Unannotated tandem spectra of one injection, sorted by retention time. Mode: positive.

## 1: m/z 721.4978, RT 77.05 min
<peaks>
#1 183.994,100
#2 703.533,35
#3 185.046,14
#4 704.590,8
#5 661.472,6
#6 679.561,5
#7 702.576,4
</peaks>

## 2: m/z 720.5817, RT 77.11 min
<peaks>
#1 184.007,100
#2 703.426,7
#3 702.717,6
#4 702.080,5
</peaks>

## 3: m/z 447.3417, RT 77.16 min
<peaks>
#1 289.095,100
#2 141.068,75
#3 307.228,32
#4 429.392,24
#5 99.094,13
#6 430.402,10
#7 85.099,8
#8 387.048,8
#9 431.209,7
#10 149.115,6
#11 389.207,6
#12 403.689,6
</peaks>

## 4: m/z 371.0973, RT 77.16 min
<peaks>
#1 285.006,100
#2 355.065,64
#3 195.033,27
#4 266.996,18
#5 149.043,12
#6 299.057,7
#7 106.085,7
#8 116.967,6
#9 281.047,6
#10 151.040,6
#11 133.084,5
#12 301.055,5
#13 268.976,4
</peaks>

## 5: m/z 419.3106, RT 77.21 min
<peaks>
#1 275.066,100
#2 127.060,41
#3 293.150,29
#4 401.326,27
#5 149.032,15
#6 402.214,12
#7 359.216,11
#8 85.094,9
#9 361.265,7
#10 377.351,5
#11 383.302,4
#12 360.177,4
</peaks>

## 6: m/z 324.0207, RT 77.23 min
<peaks>
#1 263.959,100
#2 264.998,62
#3 306.195,20
#4 305.337,13
#5 307.115,12
#6 296.284,5
</peaks>

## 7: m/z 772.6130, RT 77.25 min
<peaks>
#1 183.973,100
#2 754.654,21
#3 713.598,15
#4 729.577,8
#5 712.664,8
#6 631.665,7
#7 515.748,6
#8 738.383,6
#9 711.967,6
#10 561.249,5
#11 507.441,4
#12 764.677,4
#13 504.407,4
#14 726.964,4
#15 740.587,4
#16 755.493,4
</peaks>

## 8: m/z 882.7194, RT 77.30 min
<peaks>
#1 184.020,100
#2 823.714,43
#3 616.605,16
#4 864.563,11
#5 822.771,10
#6 770.818,7
#7 797.731,6
#8 824.608,5
#9 847.450,4
#10 839.984,4
#11 184.947,4
</peaks>

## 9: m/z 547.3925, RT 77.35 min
<peaks>
#1 305.124,100
#2 435.270,57
#3 530.400,37
#4 323.148,19
#5 529.530,18
#6 417.262,6
#7 489.244,6
#8 487.315,5
</peaks>

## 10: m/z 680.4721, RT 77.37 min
<peaks>
#1 662.475,100
#2 663.491,65
#3 624.458,46
#4 619.955,32
#5 620.766,12
#6 495.447,11
#7 309.302,10
#8 671.878,9
#9 568.477,9
#10 664.536,9
#11 649.576,8
#12 551.451,8
#13 635.437,8
#14 307.089,8
#15 429.298,7
#16 348.279,7
#17 645.745,7
#18 484.403,6
#19 567.294,6
#20 625.350,6
#21 323.288,6
#22 470.481,6
#23 594.291,6
#24 315.169,5
#25 636.600,5
#26 595.010,5
#27 458.493,5
#28 603.493,4
</peaks>

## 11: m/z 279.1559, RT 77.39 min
<peaks>
#1 205.054,100
#2 261.180,86
#3 219.092,31
#4 243.174,29
#5 149.078,15
#6 237.160,13
#7 262.067,12
#8 167.042,11
#9 233.136,9
#10 197.140,9
#11 221.043,8
#12 241.204,6
#13 175.156,6
#14 161.171,5
#15 151.180,5
#16 209.090,5
#17 250.142,4
</peaks>

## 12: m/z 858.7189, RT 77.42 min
<peaks>
#1 183.990,100
#2 185.013,9
#3 840.860,7
#4 841.595,7
</peaks>

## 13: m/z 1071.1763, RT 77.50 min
<peaks>
#1 390.046,100
#2 1035.052,66
#3 621.910,57
#4 1053.102,56
#5 1049.977,48
#6 959.530,42
#7 797.080,36
#8 973.549,34
#9 619.652,30
#10 1024.175,28
#11 1069.165,25
#12 915.144,25
#13 453.194,24
#14 622.731,23
#15 458.319,23
#16 1011.365,22
#17 1015.198,21
#18 1008.124,21
#19 988.954,20
#20 965.092,19
#21 991.525,19
#22 674.600,18
#23 1026.532,18
#24 422.312,17
#25 279.212,16
#26 1038.261,16
#27 788.917,15
#28 816.805,15
</peaks>

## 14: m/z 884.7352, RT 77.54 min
<peaks>
#1 184.001,100
#2 867.130,12
#3 185.066,7
#4 866.315,7
#5 824.892,4
</peaks>

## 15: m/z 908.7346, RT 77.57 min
<peaks>
#1 849.744,100
#2 184.054,68
#3 848.859,39
#4 891.893,16
#5 890.911,14
#6 607.787,13
#7 625.634,13
#8 890.214,11
#9 797.070,10
#10 903.074,9
#11 311.321,9
#12 723.637,9
#13 790.874,8
#14 649.899,7
#15 548.700,7
#16 579.206,7
#17 826.915,7
#18 626.468,7
#19 429.115,6
#20 851.450,6
#21 642.426,6
#22 290.355,6
#23 392.396,5
#24 431.354,5
#25 785.574,5
#26 899.461,5
#27 768.776,5
#28 397.445,4
</peaks>

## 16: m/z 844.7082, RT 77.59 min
<peaks>
#1 184.049,100
#2 785.637,25
#3 826.805,13
#4 464.346,11
#5 784.742,7
#6 827.660,7
#7 809.038,5
#8 658.333,4
#9 693.615,4
</peaks>

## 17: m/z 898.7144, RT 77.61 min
<peaks>
#1 184.054,100
#2 881.820,76
#3 881.192,48
#4 599.626,32
#5 601.553,24
#6 839.823,22
#7 492.480,15
#8 863.003,10
#9 879.783,10
#10 837.976,9
#11 715.979,8
#12 464.381,8
#13 862.111,8
#14 616.560,8
#15 786.988,7
#16 518.497,7
#17 593.750,7
#18 809.820,7
#19 490.416,7
#20 859.082,6
#21 870.060,6
#22 636.667,6
#23 603.565,6
#24 872.704,6
#25 813.923,6
#26 762.435,6
#27 793.630,5
#28 520.383,5
</peaks>

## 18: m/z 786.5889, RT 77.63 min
<peaks>
#1 184.031,100
#2 768.771,20
#3 769.732,12
#4 184.956,4
#5 553.282,4
</peaks>

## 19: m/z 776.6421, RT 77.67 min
<peaks>
#1 184.000,100
#2 759.672,13
#3 758.608,10
#4 591.570,8
#5 184.985,6
</peaks>

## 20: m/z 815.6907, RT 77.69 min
<peaks>
#1 184.049,100
#2 797.696,51
#3 798.679,36
#4 755.574,31
#5 559.407,21
#6 756.873,20
#7 757.481,15
#8 730.736,9
#9 777.151,9
#10 789.093,9
#11 741.694,8
#12 722.897,8
#13 784.233,8
#14 774.380,7
#15 630.667,7
#16 783.439,7
#17 587.714,6
#18 779.959,6
#19 714.481,6
#20 685.336,6
#21 607.561,6
#22 692.911,6
#23 791.056,6
#24 778.813,6
#25 717.492,6
#26 579.290,5
#27 733.550,5
#28 532.358,5
</peaks>

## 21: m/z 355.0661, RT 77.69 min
<peaks>
#1 285.006,100
#2 355.065,58
#3 103.074,17
#4 266.995,16
#5 268.974,5
</peaks>

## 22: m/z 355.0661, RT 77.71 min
<peaks>
#1 267.004,100
#2 337.182,29
#3 103.072,27
#4 175.124,21
#5 338.266,12
#6 285.018,11
#7 295.204,10
#8 336.268,10
#9 297.167,5
#10 255.172,5
#11 319.148,5
</peaks>

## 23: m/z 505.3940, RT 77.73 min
<peaks>
#1 487.450,100
#2 488.418,34
#3 496.833,24
#4 445.215,20
#5 447.250,17
#6 446.178,12
#7 463.353,11
#8 429.361,10
#9 469.436,10
#10 416.986,6
#11 473.322,6
#12 489.286,6
#13 475.580,6
#14 340.308,5
#15 293.353,5
#16 408.721,4
#17 151.185,4
#18 411.296,4
#19 459.431,4
</peaks>

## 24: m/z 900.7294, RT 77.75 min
<peaks>
#1 841.722,100
#2 184.060,78
#3 883.872,67
#4 882.928,49
#5 601.579,40
#6 603.607,23
#7 865.970,18
#8 884.566,14
#9 870.537,13
#10 520.405,13
#11 858.865,12
#12 621.625,9
#13 769.593,9
#14 619.198,8
#15 842.858,8
#16 892.305,8
#17 599.764,8
#18 507.963,7
#19 816.396,7
#20 837.652,6
#21 838.258,6
#22 184.963,6
#23 861.011,6
#24 866.815,5
#25 854.985,5
#26 756.406,5
#27 577.873,5
#28 815.494,5
</peaks>

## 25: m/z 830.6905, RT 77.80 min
<peaks>
#1 184.031,100
</peaks>

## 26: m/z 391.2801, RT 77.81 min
<peaks>
#1 279.109,100
#2 148.948,82
#3 113.070,23
#4 261.163,20
#5 166.938,19
#6 373.151,9
</peaks>

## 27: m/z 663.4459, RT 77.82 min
<peaks>
#1 495.259,100
#2 551.320,73
#3 607.382,19
#4 439.197,13
</peaks>

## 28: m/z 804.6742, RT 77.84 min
<peaks>
#1 183.977,100
#2 786.640,6
#3 795.538,5
#4 745.209,4
</peaks>

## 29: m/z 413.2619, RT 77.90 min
<peaks>
#1 301.083,100
#2 395.348,45
#3 353.229,28
#4 371.095,20
#5 355.055,15
#6 325.201,15
#7 396.237,13
#8 269.237,13
#9 313.269,12
#10 403.955,12
#11 255.223,10
#12 394.391,8
#13 377.256,8
#14 384.665,7
#15 299.221,6
#16 397.212,6
#17 356.309,6
#18 171.042,6
#19 287.117,5
#20 351.073,5
#21 339.310,5
#22 273.136,5
#23 378.140,4
#24 267.121,4
#25 354.156,4
#26 357.211,4
</peaks>

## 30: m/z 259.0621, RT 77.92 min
<peaks>
#1 199.139,100
#2 241.211,100
#3 217.106,76
#4 242.208,40
#5 173.086,18
#6 231.225,18
#7 227.259,16
#8 203.197,15
#9 213.232,14
#10 151.171,13
#11 159.017,13
#12 115.101,12
#13 175.080,9
#14 163.129,9
#15 99.079,7
#16 185.080,7
#17 214.013,6
#18 160.208,6
#19 202.236,6
#20 129.049,6
#21 215.108,6
#22 197.090,5
#23 225.284,5
#24 223.014,5
#25 157.134,5
#26 189.147,5
#27 196.227,5
#28 200.130,4
</peaks>

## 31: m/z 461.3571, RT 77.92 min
<peaks>
#1 222.974,100
#2 149.021,58
#3 179.024,26
#4 223.975,26
#5 224.975,22
#6 137.999,22
#7 459.184,21
#8 109.100,15
#9 403.223,13
#10 161.998,7
#11 206.967,7
#12 95.084,7
#13 123.115,7
#14 457.170,6
#15 135.079,5
#16 97.997,5
#17 168.054,5
#18 235.201,5
#19 437.020,5
#20 97.100,5
#21 133.084,5
#22 343.824,4
#23 185.089,4
#24 172.808,4
#25 236.193,4
</peaks>

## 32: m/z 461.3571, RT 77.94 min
<peaks>
#1 443.308,100
#2 403.257,73
#3 289.160,52
#4 444.297,35
#5 303.192,33
#6 321.184,24
#7 401.254,21
#8 141.141,21
#9 307.246,13
#10 405.318,13
#11 419.313,11
#12 452.433,11
#13 235.064,11
#14 319.190,9
#15 445.229,9
#16 425.800,8
#17 402.221,8
#18 417.394,7
#19 391.295,7
#20 459.182,6
#21 155.007,6
#22 457.403,6
#23 313.238,6
#24 418.258,6
#25 381.228,5
#26 309.007,5
#27 149.071,5
#28 404.246,5
</peaks>

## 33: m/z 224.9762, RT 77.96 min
<peaks>
#1 207.151,100
#2 179.077,58
#3 208.175,18
#4 95.084,10
#5 138.156,10
#6 165.182,10
#7 169.063,10
#8 182.104,7
</peaks>

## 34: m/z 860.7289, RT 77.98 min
<peaks>
#1 184.044,100
#2 185.144,21
#3 842.543,19
#4 800.594,16
#5 843.853,13
#6 801.536,13
#7 186.086,11
#8 843.158,8
#9 478.363,5
#10 829.255,5
#11 817.783,5
#12 573.938,4
#13 520.342,4
#14 830.120,4
#15 802.640,4
#16 719.762,4
</peaks>

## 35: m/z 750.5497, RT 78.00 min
<peaks>
#1 184.032,100
#2 732.670,58
#3 390.330,39
#4 364.300,34
#5 387.418,28
#6 691.932,26
#7 185.000,21
#8 690.205,20
#9 733.515,15
#10 361.398,14
#11 692.716,13
#12 609.664,8
#13 715.692,7
#14 549.388,7
#15 663.747,7
#16 707.772,7
#17 731.742,7
#18 707.170,7
#19 693.917,6
#20 722.918,6
#21 664.973,6
#22 687.408,6
#23 691.310,6
#24 697.435,5
#25 661.708,5
#26 676.540,5
#27 706.552,5
#28 591.011,5
</peaks>

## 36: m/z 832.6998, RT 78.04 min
<peaks>
#1 184.020,100
#2 184.977,12
#3 814.664,8
#4 186.041,5
#5 796.610,4
</peaks>

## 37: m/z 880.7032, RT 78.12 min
<peaks>
#1 821.709,100
#2 184.022,17
#3 820.915,11
</peaks>

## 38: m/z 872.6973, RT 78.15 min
<peaks>
#1 183.967,100
#2 855.684,30
#3 813.689,21
#4 492.495,16
#5 687.687,13
#6 854.719,9
#7 854.016,9
#8 464.437,6
#9 573.619,6
#10 846.009,6
#11 490.444,5
#12 837.951,5
#13 833.005,5
#14 826.859,5
#15 575.525,4
</peaks>

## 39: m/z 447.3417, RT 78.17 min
<peaks>
#1 289.055,100
#2 141.075,65
#3 307.116,30
#4 429.290,16
#5 389.193,10
#6 85.121,9
#7 99.095,9
#8 405.150,6
#9 149.052,5
#10 431.218,5
#11 387.026,4
#12 430.249,4
</peaks>

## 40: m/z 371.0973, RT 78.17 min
<peaks>
#1 285.006,100
#2 355.065,58
#3 195.033,16
#4 266.996,16
#5 149.043,9
#6 299.057,6
#7 281.048,5
#8 106.085,5
#9 268.974,5
#10 111.043,4
</peaks>

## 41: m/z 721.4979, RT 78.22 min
<peaks>
#1 183.955,100
#2 703.620,15
#3 185.018,12
#4 661.551,11
#5 704.476,8
#6 662.594,7
#7 686.339,7
#8 702.844,6
#9 594.301,5
#10 679.339,4
</peaks>

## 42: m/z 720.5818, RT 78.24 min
<peaks>
#1 184.011,100
#2 702.567,13
#3 703.549,5
</peaks>

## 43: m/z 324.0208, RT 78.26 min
<peaks>
#1 264.028,100
#2 264.966,49
#3 306.185,17
#4 307.240,7
#5 305.211,7
#6 266.213,6
#7 295.854,4
</peaks>

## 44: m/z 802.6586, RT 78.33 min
<peaks>
#1 184.003,100
#2 784.731,13
#3 743.796,5
#4 744.588,4
</peaks>

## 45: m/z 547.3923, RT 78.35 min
<peaks>
#1 305.114,100
#2 435.214,62
#3 530.393,44
#4 529.597,21
#5 323.152,20
#6 487.280,12
#7 489.322,11
#8 417.379,5
#9 538.474,4
</peaks>

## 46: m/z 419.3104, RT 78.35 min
<peaks>
#1 149.021,100
#2 360.833,44
#3 135.079,26
#4 361.169,20
#5 419.308,19
#6 109.100,15
#7 222.974,9
#8 179.024,8
#9 95.084,8
#10 224.973,7
#11 207.963,7
#12 117.068,6
#13 275.969,6
#14 137.998,5
#15 206.974,5
#16 413.057,5
#17 353.062,5
#18 290.281,4
#19 164.104,4
#20 398.358,4
</peaks>

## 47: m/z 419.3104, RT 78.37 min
<peaks>
#1 275.144,100
#2 127.101,44
#3 293.145,39
#4 401.331,31
#5 402.293,15
#6 149.036,13
#7 361.316,10
#8 359.109,8
#9 85.116,7
#10 289.232,5
#11 410.960,5
</peaks>

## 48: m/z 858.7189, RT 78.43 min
<peaks>
#1 183.973,100
#2 185.022,8
#3 840.844,6
</peaks>

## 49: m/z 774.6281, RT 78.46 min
<peaks>
#1 183.987,100
#2 731.654,14
#3 756.441,10
#4 757.402,6
</peaks>

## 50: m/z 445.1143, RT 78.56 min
<peaks>
#1 359.023,100
#2 341.013,66
#3 149.043,50
#4 225.039,13
#5 167.053,10
#6 223.059,9
#7 133.085,8
#8 263.999,8
#9 371.197,8
#10 135.079,8
#11 266.995,7
#12 205.963,6
#13 112.862,5
#14 132.092,5
#15 254.222,5
#16 98.015,5
#17 158.183,5
#18 432.110,5
</peaks>

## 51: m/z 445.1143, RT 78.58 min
<peaks>
#1 429.139,100
#2 427.306,31
#3 387.105,16
#4 371.176,14
#5 426.443,12
#6 403.136,11
#7 311.265,7
#8 436.856,7
#9 369.333,7
#10 374.380,7
#11 361.104,6
#12 312.881,6
#13 347.347,6
#14 283.160,5
#15 401.377,5
#16 413.297,5
#17 292.129,5
#18 181.198,5
#19 399.152,5
#20 360.113,5
#21 380.365,5
#22 385.298,4
#23 428.285,4
</peaks>

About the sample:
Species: Homo sapiens
Instrument: LTQ Orbitrap Velos
Material: cultured lung cells, lipid extract
Treatment: pandemic H1N1 influenza virus (Cal04)
Time: 7 h
Method: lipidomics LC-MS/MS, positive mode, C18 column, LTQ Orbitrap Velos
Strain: Calu-3
Extract: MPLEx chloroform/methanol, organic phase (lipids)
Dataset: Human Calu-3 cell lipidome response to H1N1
